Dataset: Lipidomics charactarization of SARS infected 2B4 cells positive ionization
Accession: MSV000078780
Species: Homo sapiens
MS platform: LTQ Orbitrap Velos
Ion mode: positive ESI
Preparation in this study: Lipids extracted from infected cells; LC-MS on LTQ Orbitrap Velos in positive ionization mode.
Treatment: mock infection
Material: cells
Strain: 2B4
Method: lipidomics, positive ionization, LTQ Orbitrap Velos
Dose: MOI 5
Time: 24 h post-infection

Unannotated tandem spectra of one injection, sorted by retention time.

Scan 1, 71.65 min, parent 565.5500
548.4865|182;
547.5165|399;
341.3827|213;
327.2907|176;
309.2860|999;
297.2770|202;
291.3178|268;
281.3316|376;
253.2541|394;
239.1567|307;
169.1355|199;
155.1636|150;
141.0655|160;
123.0568|134

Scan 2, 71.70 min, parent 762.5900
744.5928|33;
621.6693|30;
577.6622|201;
385.3015|30;
186.0439|85;
185.0142|210;
184.0341|999

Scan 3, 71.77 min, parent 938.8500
921.9611|465;
921.1512|217;
682.6395|193;
678.6758|240;
656.6869|999;
655.6233|397;
654.5961|533;
653.5748|419;
628.6320|325;
627.5536|197;
626.5591|418;
625.6389|212;
600.6757|200;
593.6324|876

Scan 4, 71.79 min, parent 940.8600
923.9756|999;
922.5518|169;
905.9565|66;
680.6979|96;
658.6608|63;
657.6265|69;
656.7445|112;
655.6764|112;
653.6782|81;
636.8790|55;
635.6808|92;
595.9006|55;
594.7233|107;
591.6871|61

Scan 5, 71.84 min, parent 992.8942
976.9296|44;
975.9225|999;
957.9270|63;
949.8383|42;
908.9019|84;
907.7242|95;
857.0457|44;
735.7896|64;
719.9062|39;
693.7012|58;
645.7200|209;
643.7049|80;
623.6436|57;
603.5421|52

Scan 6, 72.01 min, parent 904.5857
887.8734|315;
631.6208|143;
607.6570|69;
606.7442|38;
605.6208|999;
604.6500|70;
603.5773|552;
579.6385|44;
577.6575|185

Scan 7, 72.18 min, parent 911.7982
657.6621|41;
655.5783|184;
651.5705|611;
650.5444|53;
649.6223|45;
629.5754|496;
628.5901|42;
627.5554|999;
607.5857|51;
605.6099|106;
601.6125|86;
599.5486|149;
579.7137|41;
282.9766|159

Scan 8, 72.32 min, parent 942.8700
942.8795|370;
925.9279|999;
924.8792|204;
908.0349|49;
669.8998|101;
660.6666|64;
659.6772|105;
658.7292|43;
641.4731|93;
636.7448|67;
595.6480|86;
594.8071|118;
593.6987|173;
591.7651|65

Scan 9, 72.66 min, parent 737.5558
719.6798|435;
702.7803|171;
681.6940|158;
664.4112|295;
663.5053|446;
613.7138|146;
611.4828|169;
601.5667|157;
519.2214|265;
425.4614|473;
369.4327|326;
351.3031|275;
263.2735|999;
183.9666|371

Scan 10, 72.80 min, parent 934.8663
917.9218|202;
689.7229|258;
663.7046|43;
661.6834|999;
635.6754|382;
633.6588|359;
607.6345|70;
605.6359|183;
579.5964|170;
577.5914|232;
551.5314|513;
549.5436|229;
523.5207|72

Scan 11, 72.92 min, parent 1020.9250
1004.0663|999;
1003.3533|76;
994.0224|58;
909.3297|53;
731.8731|50;
721.7593|175;
719.8558|181;
713.7784|62;
674.6852|45;
673.6978|304;
663.7142|189;
651.6994|55;
465.4969|51;
230.9770|45

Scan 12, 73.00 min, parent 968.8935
951.9854|999;
951.1731|406;
883.7653|345;
832.6752|345;
709.7288|249;
687.7499|148;
685.7158|144;
684.7521|129;
647.6411|170;
629.7075|134;
623.8749|178;
622.7100|217;
602.6859|141;
491.4765|116

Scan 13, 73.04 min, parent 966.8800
966.8870|999;
949.9915|181;
710.7416|161;
709.6326|120;
686.7019|59;
684.7060|98;
683.7571|53;
682.6325|85;
681.6326|53;
626.6649|56;
625.5880|60;
621.6442|183;
598.5787|90;
597.7073|68

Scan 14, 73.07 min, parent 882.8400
609.6082|497;
608.6348|383;
607.6329|90;
581.6042|999;
580.5839|888;
579.5884|264;
553.5681|115;
552.5764|132;
551.5643|35

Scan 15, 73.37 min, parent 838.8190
565.5179|133;
551.5032|87;
498.2181|51;
412.6652|51;
403.7849|61;
370.1171|59;
363.8988|70;
316.7274|56;
236.7851|51;
236.0291|134;
184.0728|999;
145.0650|58;
112.0681|51;
108.0387|60

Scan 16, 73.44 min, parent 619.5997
602.4876|173;
601.6528|116;
391.4027|823;
373.3733|601;
363.3544|999;
345.4047|501;
337.4050|100;
281.3252|108;
261.2712|103;
233.2321|102;
219.2280|123;
177.2002|104;
165.2129|98;
135.1231|108

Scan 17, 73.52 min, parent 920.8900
903.2236|404;
846.6053|253;
835.6218|205;
784.7782|268;
675.8637|239;
664.7561|349;
661.6124|454;
636.8244|297;
635.5922|409;
621.6386|675;
619.5903|999;
591.8932|265;
564.8428|207;
296.0441|229

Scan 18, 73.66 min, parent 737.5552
720.5948|264;
719.5859|609;
677.7001|109;
664.5830|218;
663.5066|707;
613.5248|370;
601.6859|117;
475.3604|130;
451.5178|494;
425.4834|365;
369.3857|175;
313.3830|149;
263.2931|999;
184.0328|311

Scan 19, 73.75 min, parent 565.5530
548.4626|206;
325.3178|223;
309.2739|999;
297.2901|363;
291.2755|433;
281.2326|644;
263.3079|203;
253.2114|352;
225.2096|280;
197.1639|241;
183.2175|258;
169.1499|284;
155.0323|211;
141.1170|259

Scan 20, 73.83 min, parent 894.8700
877.7985|51;
810.7219|39;
809.7243|42;
649.7243|43;
635.6207|79;
621.6926|494;
613.6207|37;
607.6940|649;
593.5876|999;
579.5652|190;
565.5345|341;
551.5147|101

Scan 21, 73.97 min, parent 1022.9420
1005.9153|999;
987.9377|47;
938.9236|34;
751.8431|31;
739.6645|33;
737.7036|65;
721.7532|96;
692.7860|66;
677.7426|93;
675.8035|337;
665.7925|41;
664.8183|32;
654.6356|55;
639.7081|42

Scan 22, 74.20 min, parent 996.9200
996.9201|693;
980.0453|999;
979.0753|280;
911.7316|169;
751.7771|93;
722.6774|97;
714.9760|90;
675.7897|187;
669.5220|127;
667.6898|162;
651.7802|248;
650.6583|78;
649.8174|85;
627.5792|127

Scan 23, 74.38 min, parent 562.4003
547.6760|138;
545.4895|456;
544.5640|999;
535.2086|93;
532.3635|91;
527.3206|169;
512.4075|81;
503.1438|291;
478.4645|114;
463.7336|116;
392.3828|86;
352.2498|86;
293.3157|92;
279.3072|206

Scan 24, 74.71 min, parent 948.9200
931.8807|631;
930.9830|237;
682.6287|108;
677.7523|122;
675.7234|602;
664.6335|999;
649.6730|305;
629.6403|165;
603.6597|264;
591.6414|132;
577.5881|129;
563.6823|136;
551.6176|117;
311.3425|411

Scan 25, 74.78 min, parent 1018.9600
1002.0200|257;
719.7320|999;
718.7318|790;
717.7332|377;
716.7050|155;
691.6985|205;
690.7234|128;
633.6930|132;
632.6469|117;
607.6820|138;
606.6519|176;
605.5958|406;
604.5807|383;
603.5531|146

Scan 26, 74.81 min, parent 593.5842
593.5759|973;
585.1296|896;
576.4825|318;
575.4553|566;
537.4789|155;
337.2334|999;
333.9211|123;
327.2969|131;
319.3717|310;
310.2808|174;
309.3764|396;
297.3622|383;
211.2288|253;
155.1834|225

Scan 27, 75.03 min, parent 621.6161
604.6138|301;
603.6609|846;
565.4903|436;
365.3628|999;
347.3484|609;
337.3311|570;
309.3732|505;
297.3222|435;
281.2363|268;
239.2535|333;
211.2123|234;
197.1917|442;
183.2320|422;
127.0381|215

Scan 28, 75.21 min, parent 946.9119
946.9021|999;
930.0565|216;
811.5199|76;
810.7076|171;
675.7131|85;
663.5820|96;
662.5074|80;
661.6959|147;
633.6953|153;
627.6545|375;
619.6418|132;
617.7021|75;
602.7857|89;
302.9614|184

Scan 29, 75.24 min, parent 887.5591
869.8843|33;
869.0284|37;
645.7122|49;
628.5422|39;
627.5746|999;
605.6351|262;
603.6952|63;
602.6267|60;
343.2369|40;
341.3459|41;
282.9480|493

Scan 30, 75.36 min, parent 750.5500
732.5695|393;
707.4701|47;
626.6807|36;
609.5862|114;
392.2808|329;
390.2433|733;
387.3033|391;
365.3112|86;
364.2562|999;
361.2719|201;
359.3057|71;
184.0923|40

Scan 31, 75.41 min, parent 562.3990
555.5256|100;
545.5070|462;
544.4648|999;
535.0794|95;
526.5365|72;
521.3338|84;
450.3890|83;
426.2383|203;
397.1873|78;
392.3566|86;
280.2673|103;
279.2615|180;
219.0695|75;
207.9440|98

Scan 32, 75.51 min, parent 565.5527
557.1778|120;
548.4833|239;
547.4468|386;
353.4036|145;
341.3826|165;
309.3060|999;
299.2577|131;
297.3211|188;
281.2692|329;
253.2536|167;
239.2514|228;
197.2115|113;
183.1121|185;
155.1777|170

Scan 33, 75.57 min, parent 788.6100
771.6903|37;
770.6516|33;
745.6466|40;
729.5952|71;
647.5667|45;
603.6490|226;
184.8674|54;
184.0162|999

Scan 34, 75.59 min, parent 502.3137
485.4025|999;
484.5445|103;
431.0737|45;
415.3127|44;
361.2936|160;
264.2902|32

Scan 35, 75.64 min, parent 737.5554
721.5428|176;
720.5611|238;
719.8779|500;
704.5292|146;
677.6627|317;
663.5808|484;
639.7142|152;
613.5978|373;
601.6436|440;
519.3730|477;
475.2772|286;
369.3523|175;
263.2809|999;
184.0869|219

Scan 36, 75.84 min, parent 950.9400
933.9189|167;
865.7039|32;
705.8068|35;
691.6931|130;
677.7226|999;
669.7617|31;
663.6572|131;
651.7396|75;
649.7139|174;
605.7030|170;
565.5887|250;
551.5197|677

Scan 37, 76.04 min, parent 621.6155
604.4877|293;
603.5013|723;
591.5212|221;
475.3119|146;
365.4344|999;
297.2428|775;
267.3155|166;
239.2359|826;
225.1924|467;
211.2373|508;
197.2463|538;
169.1908|481;
141.1010|331;
113.1336|173

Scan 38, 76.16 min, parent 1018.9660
1002.0562|98;
745.8276|116;
719.7532|694;
717.7250|999;
691.7239|150;
689.7044|121;
663.6861|49;
633.6110|181;
605.5673|958;
577.5749|59

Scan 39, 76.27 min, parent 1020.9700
1003.9687|199;
721.7379|560;
720.7537|404;
719.7044|999;
718.7836|628;
717.7952|113;
691.7903|230;
690.7501|163;
663.7360|116;
635.6249|197;
634.6504|176;
607.5972|574;
606.6503|681;
605.6387|212

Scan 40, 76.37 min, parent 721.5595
709.9350|77;
704.5099|612;
703.5886|232;
661.5195|403;
606.4688|914;
599.4323|84;
597.6766|88;
596.2172|62;
595.4114|951;
592.5159|77;
580.8459|68;
469.3727|94;
185.0612|79;
184.1032|999

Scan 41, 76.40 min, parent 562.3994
545.3987|425;
544.6052|999;
534.7054|186;
526.7383|229;
503.4067|121;
481.1452|182;
422.1838|119;
414.8319|177;
408.4232|126;
353.2194|127;
324.2808|196;
309.7119|169;
280.2355|291;
279.3417|143

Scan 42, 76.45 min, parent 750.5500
733.6504|43;
732.6239|429;
707.6602|45;
626.6086|33;
609.5944|101;
507.6905|33;
392.3566|248;
390.2760|847;
387.3378|519;
366.2722|76;
365.2839|42;
364.2377|999;
361.2926|228;
359.2134|92

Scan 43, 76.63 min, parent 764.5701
705.7677|49;
703.1677|59;
408.7294|66;
392.2983|58;
277.3478|60;
258.8108|51;
186.8736|55;
186.0777|85;
185.0765|140;
184.0725|999;
175.9373|50;
175.9276|42;
163.9441|45;
102.1274|466

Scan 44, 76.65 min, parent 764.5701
747.3903|201;
746.4144|116;
705.6623|154;
663.5475|90;
640.7882|81;
623.5563|999;
579.7026|104;
521.4998|176;
519.5625|99;
507.5937|74;
493.5110|252;
378.3284|255;
185.0854|96;
184.0995|260

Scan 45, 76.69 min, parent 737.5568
719.5245|999;
710.7579|211;
677.5162|192;
664.6951|184;
663.6095|445;
613.7353|298;
611.6635|346;
601.5140|418;
591.7786|215;
519.4204|236;
475.3781|222;
245.2024|232;
210.9256|201;
185.1522|182

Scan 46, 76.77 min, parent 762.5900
745.0027|37;
577.5629|171;
378.3422|44;
186.0257|65;
184.9701|282;
184.0140|999

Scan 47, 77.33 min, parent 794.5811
794.5707|262;
777.7128|119;
776.6837|88;
735.5129|219;
653.6234|999;
563.6863|59;
551.6326|108;
549.4951|167;
537.5244|115;
535.4576|61;
523.5735|444;
521.5261|285;
495.5406|80;
184.0765|321

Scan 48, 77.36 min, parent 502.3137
485.3552|999;
484.4731|102;
483.4808|61;
361.2535|90

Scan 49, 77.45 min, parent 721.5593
704.6428|569;
703.8260|163;
661.4946|591;
606.4872|788;
605.3317|76;
597.5959|276;
595.4332|999;
580.7778|104;
579.6096|46;
469.2924|78;
413.2670|51;
387.9360|46;
185.1413|108;
184.0313|867

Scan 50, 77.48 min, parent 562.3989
545.4567|349;
544.5244|999;
534.3792|91;
506.3896|98;
503.0914|166;
433.4266|105;
426.3607|140;
303.2642|144;
293.3287|99;
281.2251|117;
279.2575|140;
200.0193|105;
151.1727|88;
147.1472|165

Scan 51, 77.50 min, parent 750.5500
733.6579|50;
732.5857|331;
609.6223|137;
507.5146|36;
392.2985|337;
390.2728|833;
387.2559|456;
386.3686|32;
366.2559|31;
365.2604|70;
364.2316|999;
361.3034|154;
359.2931|55;
184.1331|31

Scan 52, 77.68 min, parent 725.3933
708.3648|358;
707.5574|375;
682.3898|55;
666.5035|813;
627.6216|67;
601.6386|96;
584.5890|68;
365.2207|794;
364.2307|999;
362.2606|313;
361.2641|280;
351.3213|559;
340.0133|144;
333.3600|113

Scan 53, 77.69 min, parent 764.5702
704.1272|58;
520.9120|57;
520.3414|51;
492.1253|58;
298.1623|56;
244.1282|59;
237.8954|53;
201.8400|50;
186.0763|135;
185.0766|137;
184.0727|999;
175.0685|61;
154.0662|49;
102.1273|514

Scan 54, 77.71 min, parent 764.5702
747.5533|49;
746.7542|200;
729.4434|73;
704.6296|56;
663.4468|72;
640.2527|62;
628.8567|87;
623.5443|999;
579.6226|61;
521.6249|188;
507.5654|83;
493.5259|225;
378.2876|235;
184.0159|266

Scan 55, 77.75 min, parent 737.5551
720.7359|329;
719.9526|348;
664.5423|169;
663.4543|750;
639.5453|196;
613.6096|342;
612.4709|187;
601.5460|269;
519.3345|182;
475.4411|209;
455.3685|198;
441.3717|177;
263.3065|999;
184.0936|182

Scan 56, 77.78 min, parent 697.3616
680.4538|798;
679.7283|246;
678.9389|142;
638.5369|97;
613.4642|73;
599.6334|472;
573.5463|225;
425.9324|74;
340.0300|212;
339.3457|77;
323.3557|999;
311.2740|983;
309.3148|56;
305.3159|197

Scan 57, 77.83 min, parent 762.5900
745.1871|48;
719.6232|38;
621.5458|42;
577.5309|199;
378.3145|36;
186.1392|65;
185.0103|246;
184.0356|999

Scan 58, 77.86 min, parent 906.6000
889.6599|92;
821.5867|500;
819.5478|38;
782.6469|40;
770.7546|47;
646.5639|70;
633.5997|148;
626.5345|58;
607.6570|401;
606.7328|67;
605.5864|999;
579.6975|56;
577.6321|145;
311.3517|53

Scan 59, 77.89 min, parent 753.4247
736.4675|112;
735.6142|304;
710.6624|69;
655.6080|40;
629.6296|45;
612.5944|119;
393.2825|999;
392.3517|860;
390.2683|55;
389.3527|47;
365.3306|55;
364.2766|91;
362.3160|162;
361.3093|299

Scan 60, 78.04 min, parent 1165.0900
891.9016|996;
890.8872|599;
889.9381|102;
863.8644|999;
862.8385|658;
861.9216|90

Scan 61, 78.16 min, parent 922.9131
905.6464|999;
904.5225|155;
837.5718|160;
731.8535|149;
663.7339|199;
662.5991|230;
649.7022|206;
640.6178|165;
623.5140|138;
603.6958|234;
577.5818|897;
537.5154|190;
523.5910|153;
313.2623|176

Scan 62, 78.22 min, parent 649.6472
632.6817|884;
631.6703|999;
631.0685|212;
614.7980|206;
607.7115|180;
594.5468|194;
593.5024|416;
384.3747|256;
365.3390|554;
309.3033|297;
253.2754|206;
211.2222|232;
197.2396|363;
183.1240|562

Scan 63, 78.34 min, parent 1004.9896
987.9694|999;
951.4252|589;
944.9907|871;
885.3041|575;
868.7386|764;
867.2825|451;
816.4415|621;
769.3610|454;
730.8397|501;
704.8601|606;
677.7846|487;
605.6901|832;
603.8392|507;
546.4728|681

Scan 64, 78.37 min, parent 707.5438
690.5421|121;
689.6540|205;
663.5932|40;
651.4081|38;
647.4176|44;
609.5005|32;
606.5259|32;
583.5540|39;
581.4171|59;
387.4338|39;
381.1505|37;
267.2926|46;
185.0901|237;
184.0221|999

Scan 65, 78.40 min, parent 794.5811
777.7626|219;
735.6595|452;
653.5864|999;
623.5612|117;
577.5546|155;
551.5916|197;
549.5390|355;
537.4200|158;
535.5129|188;
523.5681|690;
521.4506|318;
495.4656|162;
459.2436|156;
184.0849|593

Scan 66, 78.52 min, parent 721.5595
704.5988|444;
703.8834|383;
691.3532|74;
661.5124|635;
606.4910|877;
597.5477|297;
596.2583|90;
595.4162|979;
580.5355|147;
579.5745|53;
570.5040|72;
469.2626|58;
185.0215|95;
183.9841|999

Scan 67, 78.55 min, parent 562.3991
555.4531|102;
551.0225|107;
545.4688|419;
544.6108|999;
534.8970|131;
517.5325|103;
507.1526|117;
502.6803|141;
443.3922|173;
427.1604|99;
309.3395|113;
281.2682|103;
277.1887|105;
242.8436|105

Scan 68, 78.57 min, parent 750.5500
733.3578|58;
732.5396|459;
707.6453|40;
626.5699|47;
609.6018|130;
392.3682|402;
390.2643|922;
387.2619|386;
366.3198|35;
365.3000|38;
364.2648|999;
361.2900|219;
359.3049|84;
184.1540|39

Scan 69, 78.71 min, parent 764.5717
589.8804|56;
567.2571|63;
562.1475|57;
521.4248|53;
474.5453|56;
461.8742|56;
387.2860|56;
368.8315|51;
292.9518|59;
290.3605|58;
186.0777|152;
185.0762|157;
184.0725|999;
102.1273|522

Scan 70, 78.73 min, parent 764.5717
747.7281|71;
746.7900|221;
729.5217|95;
705.4709|112;
623.6106|999;
547.4111|65;
521.5286|101;
493.5273|208;
479.4051|101;
465.4169|72;
404.2741|64;
378.3629|196;
184.9986|88;
184.0371|284

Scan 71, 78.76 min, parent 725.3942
708.4059|207;
707.5833|240;
682.5247|103;
666.5729|999;
627.5822|115;
601.5153|74;
519.2863|74;
365.2508|747;
364.2564|679;
362.3193|219;
361.2398|134;
351.3907|454;
339.9141|61;
333.3491|168

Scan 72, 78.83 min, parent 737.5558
721.9624|97;
719.6978|505;
701.6885|90;
677.6317|208;
663.5113|500;
659.6946|96;
613.6451|340;
601.6265|221;
596.5965|104;
591.6503|117;
519.3021|252;
475.2905|139;
473.4380|98;
263.2917|999

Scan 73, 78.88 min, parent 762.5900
744.6544|50;
621.6656|56;
577.6105|137;
378.3489|42;
186.1280|83;
184.9600|196;
184.0167|999

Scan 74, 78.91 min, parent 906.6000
889.9811|231;
888.3572|154;
847.9252|120;
821.6075|503;
646.7162|254;
633.7026|274;
624.5060|114;
607.6250|408;
606.6453|188;
605.6706|999;
579.7290|242;
577.6344|195;
551.7280|78;
286.9666|78

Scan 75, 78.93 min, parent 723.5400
706.5282|255;
705.6234|185;
664.5544|198;
663.5244|68;
625.6673|152;
608.1208|53;
599.6127|999;
597.4429|114;
577.6450|69;
405.0009|66;
365.2625|160;
364.2944|146;
360.2579|68;
249.2622|60

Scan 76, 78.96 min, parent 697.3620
680.1933|347;
678.8942|45;
637.4775|40;
599.5721|43;
573.4578|51;
340.1102|93;
323.2721|302;
312.2778|268;
311.2730|999

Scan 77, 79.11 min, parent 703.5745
695.1188|56;
685.6917|237;
605.6323|34;
365.2760|98;
364.2224|104;
340.3881|34;
339.3793|32;
184.0173|999

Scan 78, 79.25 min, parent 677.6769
661.5564|325;
660.5844|794;
659.7532|676;
621.5092|724;
617.5504|538;
393.3857|999;
375.4181|491;
337.3385|271;
325.3898|256;
267.2183|216;
239.2314|253;
197.1649|314;
184.1153|215;
183.1615|325

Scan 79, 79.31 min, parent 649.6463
632.5891|434;
631.5895|999;
593.4394|336;
519.3040|180;
393.4577|307;
384.4536|99;
375.4520|331;
339.3496|137;
337.3992|181;
297.2373|123;
239.2728|258;
183.0934|120;
169.0253|187;
141.1244|106

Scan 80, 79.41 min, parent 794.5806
794.5886|268;
777.6734|149;
735.5891|246;
653.6404|999;
577.6468|76;
549.5753|164;
537.5435|111;
535.5186|179;
523.5455|575;
521.4243|336;
509.4473|65;
495.5429|126;
457.2791|151;
184.0676|430

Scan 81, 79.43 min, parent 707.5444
695.6527|57;
690.5244|99;
689.6705|176;
663.3983|46;
623.4996|61;
592.4751|129;
581.4908|132;
580.5080|65;
566.7894|76;
561.5853|86;
536.4234|55;
351.3867|43;
185.0670|213;
183.9991|999

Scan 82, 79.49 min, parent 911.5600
893.6628|40;
669.6430|44;
651.5692|999;
650.5848|58;
649.5978|71;
629.6746|171;
627.7032|30;
282.9771|340

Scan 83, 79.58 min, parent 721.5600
704.3584|646;
673.6347|47;
661.5955|723;
623.7074|77;
617.5833|66;
606.4328|999;
597.4805|207;
595.3895|873;
594.6910|54;
580.8325|50;
578.5291|75;
537.5592|44;
184.9719|258;
184.0618|795

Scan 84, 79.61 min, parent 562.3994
553.9454|42;
545.4399|482;
544.4487|999;
527.4662|95;
520.3873|52;
502.5377|74;
472.3642|45;
443.4002|46;
435.3394|44;
421.4063|55;
392.4374|52;
279.2467|60;
248.2265|80;
228.1807|80

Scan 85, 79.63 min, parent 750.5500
733.5281|63;
732.5904|456;
707.5829|43;
626.6339|60;
609.5567|120;
392.3864|366;
390.3250|924;
387.2862|543;
365.2706|48;
364.2717|999;
361.3484|217;
359.2817|108;
269.3007|41;
184.1073|57

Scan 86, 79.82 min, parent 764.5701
683.7584|68;
488.1727|58;
455.2985|75;
441.6616|57;
351.8302|58;
298.6868|82;
224.8316|69;
218.7653|63;
207.8406|68;
186.0776|87;
185.0750|155;
184.0726|999;
142.1728|55;
102.1274|537

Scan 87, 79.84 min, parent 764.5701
746.7154|279;
722.7861|63;
705.5610|151;
663.6823|67;
623.6204|999;
603.7819|102;
565.6783|71;
547.8250|61;
521.4987|117;
493.4274|118;
465.3799|88;
387.3138|101;
378.3035|90;
184.0877|301

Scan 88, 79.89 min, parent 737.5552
719.6923|142;
681.4369|92;
663.5920|640;
652.3293|89;
638.2167|79;
622.4382|113;
613.5440|220;
611.4581|176;
601.5514|153;
565.6841|131;
475.4018|126;
457.5200|88;
263.3176|999;
245.2119|88

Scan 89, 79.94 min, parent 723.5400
706.6874|115;
705.6306|131;
681.8242|46;
664.5650|206;
663.6221|70;
599.5350|999;
473.8524|33;
365.2882|47;
364.3962|206;
360.2816|41;
359.2432|37;
328.2133|37;
249.2491|58;
184.1598|36

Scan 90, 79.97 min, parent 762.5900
745.6324|39;
744.6916|49;
719.5822|51;
621.6582|42;
577.5632|170;
378.3106|32;
186.0728|58;
185.0630|219;
184.0261|999

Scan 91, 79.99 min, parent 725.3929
709.2004|55;
708.4450|211;
707.7274|375;
682.6398|54;
666.5347|999;
627.6045|74;
601.5783|44;
365.2498|544;
364.2667|707;
362.2745|253;
361.3256|156;
351.4124|403;
340.0179|98;
333.3851|132
